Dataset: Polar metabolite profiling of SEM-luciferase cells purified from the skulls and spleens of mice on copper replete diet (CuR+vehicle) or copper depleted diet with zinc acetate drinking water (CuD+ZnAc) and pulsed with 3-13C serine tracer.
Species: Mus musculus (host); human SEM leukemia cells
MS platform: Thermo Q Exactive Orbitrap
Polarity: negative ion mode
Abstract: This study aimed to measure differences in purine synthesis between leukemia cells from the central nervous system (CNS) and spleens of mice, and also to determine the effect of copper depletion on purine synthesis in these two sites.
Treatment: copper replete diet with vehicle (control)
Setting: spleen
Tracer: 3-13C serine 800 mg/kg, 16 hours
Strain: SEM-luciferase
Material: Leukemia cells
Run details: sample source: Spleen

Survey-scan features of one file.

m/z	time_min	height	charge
199.171	9.30	2.9e5	-
466.003	9.31	2.5e6	1
164.057	9.31	1.1e6	-
345.012	9.31	5.8e5	-
86.025	9.31	5.2e5	-
406.010	9.31	5.0e5	-
251.018	9.31	4.8e5	-
221.082	9.31	4.7e5	-
187.098	9.31	4.5e5	-
124.041	9.31	4.4e5	-
537.038	9.31	3.7e5	-
347.004	9.31	3.0e5	-
513.091	9.31	2.6e5	-
533.067	9.33	2.4e6	-
750.065	9.33	1.4e6	-
640.033	9.33	8.6e5	-
212.508	9.33	8.2e5	-
640.022	9.33	7.8e5	-
538.084	9.33	7.4e5	-
584.125	9.33	6.6e5	-
312.938	9.33	6.5e5	-
232.946	9.33	6.4e5	-
242.044	9.33	5.1e5	-
301.019	9.33	4.2e5	-
100.988	9.33	4.2e5	-
173.027	9.33	4.0e5	-
583.062	9.33	3.9e5	-
201.018	9.33	3.5e5	-
293.013	9.33	3.4e5	-
448.006	9.35	1.5e6	-
313.045	9.35	7.9e5	-
789.146	9.35	6.8e5	-
448.995	9.35	5.4e5	-
294.050	9.35	5.1e5	-
364.058	9.35	4.5e5	-
801.119	9.35	3.4e5	-
443.015	9.37	1.5e6	1
365.054	9.37	1.4e6	-
258.039	9.37	1.3e6	-
210.029	9.37	1.0e6	-
